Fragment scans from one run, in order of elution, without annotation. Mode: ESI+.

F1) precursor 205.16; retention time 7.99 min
133.1015/999
105.0704/281
113.9641/161
145.1014/137
121.1015/118
187.1484/102
107.0860/90
119.0860/81
147.1171/75
109.1016/72
205.1594/70
91.0548/70
134.1046/69
95.0861/66
159.1172/64
161.1327/60
163.1483/59
131.0857/53
93.0705/50
85.0654/48
135.1171/44
149.1327/42
99.0810/42
81.0705/39
148.1204/32
69.0707/27
106.0736/25
131.9747/25
96.0894/24
55.0551/24
59.0499/23
110.1050/22
163.0983/22
123.1174/21
67.0549/19
108.0892/19

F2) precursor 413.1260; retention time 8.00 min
192.0791/999
199.0401/482
132.0579/218
160.0529/182
191.0714/170
167.0714/146
180.0789/129
131.0501/118
161.0605/114
177.0556/105
159.0450/78
193.0829/68
179.0710/61
321.0777/61
187.0401/57
69.0709/54
95.0864/48
210.0893/44
209.0814/39
293.0817/38
200.0438/38
217.0505/36
265.0875/36
149.0608/33
247.0768/32
182.0949/32
81.0708/31
163.0761/31
275.0723/29
107.0864/28
207.0661/28
171.0450/27
109.1020/26
121.1020/26
103.0552/25
335.0930/25

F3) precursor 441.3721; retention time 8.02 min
95.0860/999
109.1015/918
121.1014/896
135.1169/610
149.1322/561
81.0704/546
69.0706/516
123.1172/497
107.0860/494
147.1168/458
119.0861/451
133.1017/420
161.1325/420
189.1635/410
203.1798/337
163.1481/329
175.1486/318
187.1478/304
159.1169/300
93.0703/292
191.1794/266
173.1328/264
217.1951/260
55.0548/230
177.1639/218
83.0860/214
145.1012/213
57.0706/212
269.2263/211
215.1792/209
201.1634/206
229.1947/195
131.0852/120
105.0699/109
137.1328/105
190.1676/95

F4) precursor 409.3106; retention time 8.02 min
69.0705/999
95.0859/597
81.0704/486
109.1014/388
83.0860/337
121.1013/299
107.0859/255
135.1170/220
123.1170/218
137.1324/193
57.0706/190
93.0702/184
133.1014/181
149.1327/172
147.1172/166
163.1484/165
119.0857/163
105.0701/142
161.1323/126
145.1009/121
175.1481/121
191.1068/114
284.1770/112
55.0549/111
187.1485/109
159.1168/105
67.0548/103
197.1321/100
189.1645/100
183.1162/96
185.1323/95
195.1177/94
203.1789/92
173.1323/90
157.1014/84
199.1489/81

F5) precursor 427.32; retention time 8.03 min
81.0704/999
69.0705/712
95.0859/589
109.1014/408
83.0859/317
121.1013/272
107.0858/268
135.1168/245
123.1169/222
137.1325/180
147.1168/168
96.0891/165
133.1012/156
57.0706/154
149.1324/143
119.0855/143
93.0702/133
161.1327/131
136.1201/128
163.1481/115
122.1046/115
191.1799/114
110.1047/113
138.1357/109
105.0701/108
82.0736/108
55.0549/102
159.1169/97
192.1821/93
67.0548/90
173.0961/88
97.1013/88
218.1980/82
145.1010/80
134.1046/74
71.0860/74

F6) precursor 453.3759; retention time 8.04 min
95.0866/999
135.1178/814
229.1966/808
121.1022/761
109.1022/745
189.1651/637
119.0866/590
81.0710/584
107.0866/550
133.1022/520
147.1179/493
215.1810/412
161.1336/401
191.1809/392
123.1178/382
203.1809/373
149.1335/361
187.1494/335
159.1181/300
175.1495/296
257.2278/279
93.0710/261
173.1337/259
201.1652/246
177.1650/245
393.3548/244
69.0710/240
163.1492/239
243.2123/225
105.0708/212
137.1334/204
145.1023/195
241.1965/168
255.2126/162
83.0867/152
269.2281/140

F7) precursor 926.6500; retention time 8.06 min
926.6513/999
925.6477/987

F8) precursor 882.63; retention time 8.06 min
881.6213/999
882.6243/949

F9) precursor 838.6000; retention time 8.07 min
837.5956/999
838.5990/898

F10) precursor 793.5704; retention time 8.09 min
793.5680/999
64.0919/13
64.0882/8

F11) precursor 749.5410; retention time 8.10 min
749.5400/999

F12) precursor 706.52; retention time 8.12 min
705.5128/999
706.5163/916

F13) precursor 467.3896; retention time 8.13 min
95.0861/999
137.1329/808
81.0706/686
109.1017/429
123.1173/379
107.0861/229
121.1016/217
133.1016/206
135.1171/203
149.1328/199
69.0706/155
93.0706/154
189.1639/133
147.1172/133
119.0859/132
105.0705/123
161.1331/123
145.1015/122
187.1491/114
67.0550/114
57.0707/110
227.1799/107
159.1173/104
173.1331/97
83.0861/92
229.1956/90
201.1642/75
97.1021/66
175.1485/66
199.1481/62
191.1800/60
213.1636/59
131.0859/59
163.1483/55
138.1363/54
79.0549/53

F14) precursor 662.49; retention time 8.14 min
661.4882/999
662.4917/831

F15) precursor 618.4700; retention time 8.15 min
618.4650/999
123.1174/9
95.0862/7

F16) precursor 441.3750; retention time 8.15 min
109.1018/999
95.0862/859
123.1173/597
135.1174/531
107.0862/505
121.1018/503
81.0707/456
149.1331/412
69.0707/350
133.1017/338
189.1644/322
119.0861/297
147.1174/292
161.1329/277
187.1487/272
159.1174/264
93.0706/247
137.1331/212
325.2899/204
163.1484/202
229.1958/199
175.1484/194
255.2122/191
199.1489/180
83.0863/176
201.1642/173
217.1600/171
55.0551/164
203.1805/160
111.0813/144
173.1327/141
215.1806/132
217.1958/131
67.0551/129
185.1330/127
269.2270/126

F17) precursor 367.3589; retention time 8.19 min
57.0709/999
71.0865/742
69.0708/720
83.0864/580
95.0864/483
81.0708/465
85.1021/452
97.1021/445
135.1175/360
121.1019/329
109.1019/284
107.0864/278
67.0552/261
149.1331/255
55.0552/244
97.0656/200
93.0708/191
111.1177/152
163.1485/135
111.0812/122
125.0967/116
123.1177/115
139.1124/114
177.1646/113
153.1281/76
167.1441/71
79.0550/39
191.1802/37
101.0606/34
83.0500/34
115.0764/31
57.0343/31
181.1602/30
133.1017/27
84.0899/27
331.3361/27

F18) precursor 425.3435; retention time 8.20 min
95.0863/999
425.3406/469
109.1019/453
121.1019/428
81.0707/340
107.0861/300
135.1173/299
175.1490/290
191.1803/266
123.1173/265
137.1331/248
147.1173/247
149.1331/244
119.0862/234
177.1642/232
133.1018/213
161.1330/195
69.0707/184
83.0864/172
407.3310/171
105.0705/170
189.1644/161
219.1748/155
163.1490/144
273.2217/142
93.0707/132
217.1960/112
159.1178/109
201.1649/109
215.1799/108
203.1797/107
145.1014/106
173.1325/97
217.1597/89
187.1488/87
97.1021/82

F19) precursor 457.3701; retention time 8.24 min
411.3627/999
95.0861/592
137.1328/550
243.2113/472
175.1486/461
109.1016/402
121.1014/335
123.1172/304
81.0706/294
439.3586/283
301.2169/259
135.1170/236
133.1015/208
412.3665/206
107.0859/196
69.0707/171
149.1329/166
165.0911/160
119.0858/131
177.1640/131
189.1642/130
191.1802/128
221.1532/126
83.0863/125
421.3470/123
393.3519/123
147.1170/123
193.1232/118
203.1809/117
179.1076/114
163.1490/105
57.0706/104
139.0760/104
161.1330/103
229.1964/102
173.1337/97

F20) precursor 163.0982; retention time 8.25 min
163.0979/999
122.0715/993
54.0346/832
81.0453/799
113.9639/461
136.0870/326
95.0608/129
72.9378/107
123.0800/102
131.9744/90
121.0642/86
107.0859/84
121.0761/71
135.0442/69
140.0819/66
82.0532/61
146.0714/59
120.0559/57
97.0765/48
90.9480/46
145.0282/45
110.0720/43
121.1014/41
93.0704/39
68.0501/32
80.0500/24
123.0669/24
109.0764/23
115.9435/23
112.9671/22
81.0704/21
107.0493/21
145.0648/21
98.0716/21
119.0608/20
107.0609/20

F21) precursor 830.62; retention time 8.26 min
311.2941/999
89.0601/235
312.2974/131
133.0860/60
87.0445/27
95.0859/25
81.0703/20
71.0860/15
109.1014/13
97.1017/13
121.1012/12
69.0705/11
85.1016/11

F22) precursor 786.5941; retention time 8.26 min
311.2942/999
89.0601/204
312.2974/119
133.0859/59
87.0444/18
57.0705/18
83.0860/15
95.0859/14
71.0860/13
81.0703/12
97.1016/11

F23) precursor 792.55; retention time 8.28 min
792.5518/999
63.9526/49
63.9487/44
507.2759/36
508.2782/9
89.0603/7

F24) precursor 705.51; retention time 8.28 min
705.5083/999
420.2297/11
419.2268/10
87.0922/9
85.0767/7
101.0714/6

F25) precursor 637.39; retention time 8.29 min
619.3755/999
637.3856/667
311.2943/303
496.2580/284
620.3787/260
471.2501/217
337.1770/192
214.0600/191
355.1878/125
338.1837/98
497.2626/61
89.0602/52
305.1874/50
189.0521/44
472.2549/41
312.2973/41
327.1929/20
339.1913/20
95.0861/19
71.0861/17
353.1720/17
81.0704/16
123.1172/16
215.0647/15
537.3005/14
470.2415/14
93.0702/13
309.1818/13
323.1960/12

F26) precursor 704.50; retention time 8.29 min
704.5011/999
419.2261/38
420.2312/10

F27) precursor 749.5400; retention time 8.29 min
749.5352/999
85.0766/11
464.2558/10
352.2184/10
95.0860/8
351.2152/8

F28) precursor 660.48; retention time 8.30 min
660.4771/999
375.2000/36
376.2043/11

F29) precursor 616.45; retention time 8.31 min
616.4504/999
331.1738/39
63.8979/37
123.1176/7

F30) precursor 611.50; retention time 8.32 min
311.2953/999
312.2987/388
89.0605/150
133.0865/43
313.3018/26
57.0707/25
71.0863/23
85.1020/15
63.9521/15
95.0862/15
83.0863/12
97.1020/10

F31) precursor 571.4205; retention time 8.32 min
571.4200/999
287.1476/21
288.1507/6

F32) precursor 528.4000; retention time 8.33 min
528.3964/999
243.1209/26

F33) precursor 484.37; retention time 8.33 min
484.3700/999
63.9653/30
199.0943/17

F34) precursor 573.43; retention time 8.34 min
573.4293/999
287.1469/16
288.1488/13

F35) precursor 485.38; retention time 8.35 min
485.3780/999
64.1171/27

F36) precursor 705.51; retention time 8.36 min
705.5115/999
87.0923/17

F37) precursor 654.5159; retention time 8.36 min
311.2947/999
89.0603/132
312.2978/121
133.0863/44
355.1885/35
95.0859/22
57.0706/20
81.0707/18
71.0861/15
637.3828/15
337.1769/13
338.1824/13
87.0446/13
109.1016/12
339.1936/11
121.1017/11

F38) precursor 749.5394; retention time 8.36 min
749.5353/999
85.0765/19
81.0706/12
65.8952/10
95.0860/10
121.1014/6
107.0858/5
109.1015/5
101.0713/5

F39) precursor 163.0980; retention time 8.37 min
163.0978/999
122.0716/900
54.0346/794
81.0453/689
136.0870/360
113.9639/180
95.0608/113
121.0637/81
107.0859/81
123.0805/79
121.0763/75
146.0713/61
140.0817/59
82.0531/57
97.0764/47
120.0559/47
131.9743/45
110.0717/45
72.9379/41
93.0702/34
121.1014/34
107.0608/27
68.0502/27
135.0443/25
56.0501/23
137.0907/23
83.0610/23
80.0375/22
109.0764/22
81.0705/21
82.0485/20
55.0379/20
119.0607/19
98.0715/19
80.0500/19
69.0705/17

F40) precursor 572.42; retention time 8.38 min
572.4217/999
287.1462/40
89.0603/10
288.1501/8

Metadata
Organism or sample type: Euphorbiaceae
Acquired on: Q-Exactive Plus
Preparation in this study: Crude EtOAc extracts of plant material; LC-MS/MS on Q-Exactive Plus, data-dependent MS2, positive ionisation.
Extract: ethyl acetate
Method: Q-Exactive Plus, ddMS2, positive mode
Setting: New Caledonia
Material: plant crude extract
Dataset: New Caledonian Euphorbiaceae part2
MassIVE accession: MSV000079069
